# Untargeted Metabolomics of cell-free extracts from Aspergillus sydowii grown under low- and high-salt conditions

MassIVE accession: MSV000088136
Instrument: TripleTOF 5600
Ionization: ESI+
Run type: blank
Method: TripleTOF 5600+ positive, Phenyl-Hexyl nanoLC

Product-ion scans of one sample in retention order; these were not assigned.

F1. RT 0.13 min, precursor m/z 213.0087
strong (>30%): 120.965 125.978 136.923 166.951 166.986 194.962
medium (5-30%): 84.956 89.055 98.969 118.914 130.995 138.957 142.995 154.958 154.990 155.030 167.004 172.044 174.870 184.998 189.885 190.059

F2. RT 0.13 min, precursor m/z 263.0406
strong (>30%): 173.010 174.992 175.022
medium (5-30%): 84.960 128.986 139.038 143.001 145.017 146.995 157.015 158.997 159.030 170.994 171.049 187.025 204.888 205.002 216.916 217.038 217.073 233.114 239.860

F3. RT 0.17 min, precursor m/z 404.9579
strong (>30%): 220.874 228.922 266.881 316.984
medium (5-30%): 214.908 224.866 228.970 233.994 258.937 262.847 266.912 270.871 270.972 272.846 275.872 282.811 288.855 289.867 291.820 298.976 312.922 340.799

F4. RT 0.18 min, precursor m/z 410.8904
strong (>30%): 272.854 318.860
medium (5-30%): 214.918 234.909 254.841 290.865 291.830 304.831
weak (<5%): 217.064 252.916 264.863 265.839 288.864 306.839 314.827 332.904 336.868 346.810 364.890 364.966 378.762 392.753

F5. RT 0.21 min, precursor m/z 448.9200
strong (>30%): 214.907 272.844 310.796 338.785 344.864 345.002 356.787
medium (5-30%): 228.920 256.851 265.834 291.821 304.824 306.877 307.814 318.835 332.871 333.798 334.844 342.994 343.013 350.770 404.793

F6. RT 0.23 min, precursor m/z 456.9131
strong (>30%): 234.884 272.840 291.817 318.843 331.801 429.033
medium (5-30%): 214.908 220.871 280.889 304.820 307.805 310.798 320.870 322.800 322.836 334.794 350.769 360.783 364.779 364.853 367.776 429.057

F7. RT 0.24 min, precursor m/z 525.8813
strong (>30%): 214.917 319.828 352.774 359.792 362.769 365.891 368.814 375.785 377.837 380.797 382.857 383.791 389.804 403.794 409.757 410.765 412.772 412.851 417.771 420.761 424.790 432.777

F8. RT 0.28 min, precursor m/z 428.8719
strong (>30%): 214.907 265.834 272.843 291.818 294.824 294.909 304.821 330.994 341.004 350.773 352.803 370.812
medium (5-30%): 234.893 266.873 294.858 301.851 307.807 310.797 318.850 330.814 336.834 382.822

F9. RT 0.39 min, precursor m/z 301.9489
strong (>30%): 173.003
medium (5-30%): 84.956 214.907 254.832 261.051 263.837 272.842
weak (<5%): 136.924 155.896 191.013 194.960 195.967 197.875 199.920 204.882 213.991 243.944 255.971 256.112

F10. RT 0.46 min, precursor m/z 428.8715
strong (>30%): 272.853 331.008 341.014 370.831
medium (5-30%): 214.917 254.839 265.844 276.845 279.846 282.827 291.824 294.836 294.871 336.841 336.893 336.926 340.828 341.782 350.793 352.822 359.788 382.810

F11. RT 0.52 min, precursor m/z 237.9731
strong (>30%): 136.931 192.006 196.951 196.977
medium (5-30%): 98.975 145.015 146.003 146.018 146.974 148.019 150.937 154.965 155.905 168.946 173.012 174.015 176.985 177.957 184.922 192.028 220.117 220.880

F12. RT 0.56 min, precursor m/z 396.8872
strong (>30%): 298.983
medium (5-30%): 201.001 204.892 220.881 234.905 239.870 250.908 258.855 265.842 268.973 272.852 279.039 288.857 291.826 292.850 303.830 304.835 305.108 350.850 359.780
weak (<5%): 304.863 350.903

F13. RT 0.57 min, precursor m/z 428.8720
strong (>30%): 272.853 331.007 341.014 370.828
medium (5-30%): 254.846 274.862 290.866 292.835 294.834 294.869 296.895 303.886 306.922 318.888 328.838 330.841 331.033 331.810 336.867 338.873 352.813 410.753

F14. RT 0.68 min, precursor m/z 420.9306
strong (>30%): 234.907 332.881
medium (5-30%): 136.931 252.919 272.853 356.836 374.842
weak (<5%): 254.845 286.985 298.981 304.903 322.910 331.013 333.024 338.836 350.886 362.878 363.115 374.814 374.865 403.137

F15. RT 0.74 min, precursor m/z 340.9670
strong (>30%): 136.930 194.972 224.982 234.906
medium (5-30%): 236.849 236.905 242.993 252.916 252.975 276.868 283.021 294.876 323.025
weak (<5%): 118.920 164.978 218.892 236.982 242.954 253.008 254.929 294.978 322.814

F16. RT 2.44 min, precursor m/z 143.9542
strong (>30%): 98.960 99.970 114.956 115.963
medium (5-30%): 55.937 70.076 70.944 73.947 74.938 83.932 84.096 84.948 84.959 87.924 98.109 100.957 113.990 115.935 126.097 126.965
weak (<5%): 97.969 115.925

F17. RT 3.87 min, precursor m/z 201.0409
strong (>30%): 143.000
medium (5-30%): 84.961 111.048 129.052 137.962 140.972 141.091 141.965 142.955 143.144 154.977 155.026 155.066 155.103 155.978 158.967 159.980 182.962 183.001 183.050 185.982
weak (<5%): 138.970

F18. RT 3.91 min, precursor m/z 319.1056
strong (>30%): 173.012
medium (5-30%): 84.962 143.003 157.047 203.090 207.066 231.003 231.081 254.876 259.240 261.055 272.976
weak (<5%): 184.889 196.863 207.078 217.045 226.980 272.906 272.940 273.024 273.087 298.886

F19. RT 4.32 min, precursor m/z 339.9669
strong (>30%): 247.883 275.914
medium (5-30%): 211.920 229.877 230.876 245.857 245.875 249.854 251.876 252.887 257.889 260.887 265.885 265.912 275.870 293.928 293.949 294.035
weak (<5%): 223.984 251.971 288.860 322.065

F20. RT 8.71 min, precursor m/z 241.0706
strong (>30%): 183.050
medium (5-30%): 153.003 153.128 181.033 194.972 195.052 197.064 199.043 199.070 201.060 207.028 211.060 223.062 223.210
weak (<5%): 111.114 136.932 195.106 195.128 196.059 196.125 213.066 225.054

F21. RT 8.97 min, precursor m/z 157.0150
strong (>30%): 98.977 157.014
medium (5-30%): 83.088 86.995 121.101 129.002 139.112 139.121
weak (<5%): 79.057 97.066 97.102 100.998 111.010 111.039 111.116 129.029 129.038 129.070 142.078

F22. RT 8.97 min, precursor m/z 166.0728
strong (>30%): 59.052 98.976 122.051 137.051 157.011 157.019
medium (5-30%): 120.079 138.098 146.068
weak (<5%): 61.032 89.061 102.033

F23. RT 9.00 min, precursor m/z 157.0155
strong (>30%): 98.976 157.018
medium (5-30%): 86.994 121.101 129.004 139.111
weak (<5%): 69.071 81.072 83.087 97.102 100.999 111.008 111.041 111.116 116.985 129.030 139.141

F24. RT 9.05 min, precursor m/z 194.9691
strong (>30%): 136.930 194.968
medium (5-30%): 98.976 118.920 119.044 131.003 149.018 149.052 149.060 153.048 167.067 177.006 177.070 177.175
weak (<5%): 89.061 107.051 149.006 149.039 177.086 177.160 187.029

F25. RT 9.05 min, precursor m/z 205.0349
strong (>30%): 98.976 146.995 149.021 158.973 159.033 159.975 187.026
medium (5-30%): 84.960 103.946 114.981 128.949 131.003 140.985 141.050 141.957 146.964 158.960 158.989 159.003 159.134 177.124 186.984

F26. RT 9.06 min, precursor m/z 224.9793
strong (>30%): 136.930 224.980
medium (5-30%): 118.921 123.002 166.954 178.994 197.086 209.031
weak (<5%): 132.995 154.941 166.941 179.030 179.069 183.092

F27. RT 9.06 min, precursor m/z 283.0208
strong (>30%): 136.930 224.985
medium (5-30%): 154.940 194.936 194.971 195.928 236.942 236.984 242.994
weak (<5%): 118.919 144.116 166.939 176.989 208.916 224.962 236.917 283.018

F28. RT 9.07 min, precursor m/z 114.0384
strong (>30%): 98.974
medium (5-30%): 72.940 91.022 105.034
weak (<5%): 61.008 71.951 73.044 73.049 74.929 79.017

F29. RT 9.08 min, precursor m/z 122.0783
strong (>30%): 122.081
medium (5-30%): 59.051 98.976 104.071
weak (<5%): 56.050 56.967 64.017 78.023 81.031 87.030 87.047 90.028 93.028 99.036 115.006

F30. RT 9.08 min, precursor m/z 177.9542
strong (>30%): 89.060 90.063 136.930
medium (5-30%): 61.031 62.033 84.961 118.918 131.002 132.007
weak (<5%): 85.962 132.044 150.031 150.056 159.991

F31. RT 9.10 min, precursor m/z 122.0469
strong (>30%): 59.051 98.975
medium (5-30%): 56.967 78.022 78.028 93.028 98.987 104.074 114.999

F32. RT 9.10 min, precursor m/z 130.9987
strong (>30%): 84.961
medium (5-30%): 89.057 98.974 122.047 131.002
weak (<5%): 73.050

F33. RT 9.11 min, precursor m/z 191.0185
strong (>30%): 173.013
medium (5-30%): 84.961 98.977 102.969 103.077 105.965 116.949 135.092 144.976 144.986 145.005 145.017 145.107 149.947 149.957 162.961 173.067 173.098 173.114 191.019
weak (<5%): 145.139 146.975

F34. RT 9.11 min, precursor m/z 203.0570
strong (>30%): 129.002 157.016 157.032
medium (5-30%): 98.975 143.002 157.061 175.044 203.055
weak (<5%): 86.993 101.002 115.071 145.009 147.115 184.991

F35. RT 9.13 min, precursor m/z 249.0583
strong (>30%): 143.001 157.034 161.010 173.010 203.068
medium (5-30%): 84.960 129.002 137.060 160.987 161.095 175.050 190.979 191.017 203.023 205.028 249.059
weak (<5%): 98.976 145.015 160.978 202.930 203.036 220.880

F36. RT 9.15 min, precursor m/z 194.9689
strong (>30%): 136.931
medium (5-30%): 118.918 131.002 149.054 153.053 177.162
weak (<5%): 149.035

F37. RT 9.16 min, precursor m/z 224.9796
strong (>30%): 136.930 224.982
medium (5-30%): 118.918 123.003 179.064 209.023
weak (<5%): 151.041 166.944 178.989 179.004 183.102 209.050

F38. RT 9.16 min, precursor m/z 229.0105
strong (>30%): 136.930 182.971
medium (5-30%): 118.922 183.048 187.986 200.982 201.060
weak (<5%): 140.927 143.995 152.998 154.937 171.049 181.039 210.947

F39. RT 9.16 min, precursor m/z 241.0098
strong (>30%): 136.931 183.049 194.972
medium (5-30%): 157.058 181.033 194.933 199.070 213.072
weak (<5%): 69.075 73.027 118.921 152.999 153.129 171.040 195.034 195.050 199.092 201.063 211.062 212.923

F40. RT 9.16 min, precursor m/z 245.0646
strong (>30%): 98.974 157.032 187.027
medium (5-30%): 86.993 128.952 129.001 130.984 136.930 140.927 142.998 157.998 158.963 160.017 175.040 185.901 198.967 199.067 204.007 227.004 245.066
weak (<5%): 157.119 227.022

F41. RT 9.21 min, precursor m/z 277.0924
strong (>30%): 173.011
medium (5-30%): 84.961 143.000 188.983 191.021 230.996 231.055
weak (<5%): 146.970 160.951 184.884 189.017 189.038 221.117 235.169 259.112

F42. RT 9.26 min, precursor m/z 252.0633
strong (>30%): 158.973 160.990 188.012 188.983 234.017
medium (5-30%): 130.985 139.038 140.042 146.968 158.992 159.981 160.016 163.974 175.975 190.025 190.998 192.002 193.934 206.019 210.947 234.051 235.202

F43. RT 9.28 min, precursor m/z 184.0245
strong (>30%): 143.000
medium (5-30%): 84.961 136.928 161.009
weak (<5%): 105.034 125.985 127.006 128.018 142.955 143.029 165.903

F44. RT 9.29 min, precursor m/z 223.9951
strong (>30%): 136.931 177.954 208.031
medium (5-30%): 118.917 132.006 137.961 178.054 181.035 182.970 183.043
weak (<5%): 84.961 130.991 131.002 139.991 140.045 149.020 154.943 158.973 165.895 178.005 182.954 201.057

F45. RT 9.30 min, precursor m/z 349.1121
strong (>30%): 173.010
medium (5-30%): 84.959 191.021 214.915 261.053 261.068 303.117
weak (<5%): 220.886 232.923 244.908 244.925 256.882 257.036

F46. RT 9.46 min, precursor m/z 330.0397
strong (>30%): 165.900 188.011 195.946 210.932 239.972 283.999
medium (5-30%): 158.974 175.974 183.913 192.920 194.938 195.912 209.928 211.978 223.938 237.920 237.960 238.966 241.996 272.009 272.266 288.898

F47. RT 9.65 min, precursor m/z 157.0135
strong (>30%): 98.975
medium (5-30%): 69.076 97.104 116.023 121.104 129.003 129.029 139.113
weak (<5%): 59.050 83.083 86.990 99.043 101.000 111.014

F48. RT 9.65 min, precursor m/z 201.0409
strong (>30%): 143.001
medium (5-30%): 84.961 111.122 141.939 141.960 143.041 155.039 155.063 155.106 155.147 155.970 155.975 159.967 173.155 178.026 182.964 183.042 185.983
weak (<5%): 115.987 128.947 129.050 158.969

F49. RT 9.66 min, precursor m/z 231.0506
strong (>30%): 143.958 173.012 185.044 231.050
medium (5-30%): 84.961 129.051 139.965 143.002 143.140 184.990 185.010 189.112 189.991 189.996
weak (<5%): 128.948 183.037 185.074

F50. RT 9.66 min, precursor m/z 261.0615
strong (>30%): 173.011
medium (5-30%): 84.960 129.023 157.031 157.039 210.868 215.073
weak (<5%): 158.964 160.974 174.022 207.220

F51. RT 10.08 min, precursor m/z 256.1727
strong (>30%): 239.151
medium (5-30%): 89.062 133.086 169.904 185.901 209.938 210.948 211.950 240.953 256.174
weak (<5%): 151.100 157.038 177.112 187.027 209.923 209.962 210.006 210.929 211.965

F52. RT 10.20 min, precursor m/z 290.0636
strong (>30%): 158.993 169.907 185.902 186.017 186.987 197.938 202.019 232.022 243.887 243.981 243.993 272.180
medium (5-30%): 156.977 167.899 185.890 186.028 190.993 197.903 232.004 247.052 249.001 271.925

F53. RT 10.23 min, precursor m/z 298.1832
strong (>30%): 282.049
medium (5-30%): 207.126 253.128 266.022 298.186
weak (<5%): 103.039 281.048

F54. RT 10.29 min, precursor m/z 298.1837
strong (>30%): 282.051
medium (5-30%): 207.122 235.119 253.128 266.021 298.184
weak (<5%): 281.043

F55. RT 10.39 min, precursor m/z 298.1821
strong (>30%): 253.127 282.051
medium (5-30%): 207.122 266.020 298.184
weak (<5%): 133.085 235.116 281.051

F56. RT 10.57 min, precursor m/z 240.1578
strong (>30%): 163.905 180.036 182.050 193.932 194.050 198.955
medium (5-30%): 123.003 126.970 134.085 148.974 152.904 166.013 193.911 193.954 195.947 198.077 198.974 199.005 199.026 211.907 221.954 222.082

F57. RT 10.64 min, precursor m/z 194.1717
strong (>30%): 194.171
medium (5-30%): 133.950 134.894 148.045 148.983 152.900 165.899 165.906 175.920 176.007 176.093 177.107
weak (<5%): 102.946 135.041 136.081 147.948 159.076 166.089 170.975 176.116 180.893 180.912

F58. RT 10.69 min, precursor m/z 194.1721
strong (>30%): 194.173
medium (5-30%): 134.885 147.982 175.920 176.115
weak (<5%): 59.050 135.049 136.016 145.963 147.966 149.903 152.912 152.963 152.980 165.898 165.911 176.149

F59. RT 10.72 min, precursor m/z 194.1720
strong (>30%): 194.173
medium (5-30%): 148.065 149.114 152.904 152.955 152.979 157.994 159.077 165.899 175.920 176.150 177.114
weak (<5%): 102.948 118.967 145.963 147.953 148.050 170.916 176.072 176.116 180.902 183.913

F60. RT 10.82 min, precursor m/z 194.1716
strong (>30%): 194.172
medium (5-30%): 134.889 147.990 148.037 152.903 158.003 159.085 165.898 175.921 176.040 176.156 177.083 180.908
weak (<5%): 135.044 147.963 148.982 149.120 152.971 159.061 163.899 177.119 178.086

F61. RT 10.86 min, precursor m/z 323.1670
strong (>30%): 323.167
medium (5-30%): 87.044 111.045 158.972 160.986 161.992 188.984 189.014 189.990 190.023 191.033 199.093 234.015 235.002 235.016 235.168 261.133
weak (<5%): 133.081 159.978 217.104 235.197 277.039

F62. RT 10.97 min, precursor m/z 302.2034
strong (>30%): 285.181
medium (5-30%): 89.061 133.087 135.095 177.113 179.113 214.074 256.010 284.072
weak (<5%): 90.066 158.026 198.062 209.956 211.955 214.941 237.967 242.044 255.992 257.081 261.023 284.174 286.040

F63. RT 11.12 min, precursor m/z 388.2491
strong (>30%): 355.068
medium (5-30%): 131.071 219.123 266.994 307.169 370.245 371.101 388.251
weak (<5%): 73.050 87.044 113.061 175.099 241.172 258.248 268.974 281.046 282.045 283.050 289.160 307.192 371.073 371.194
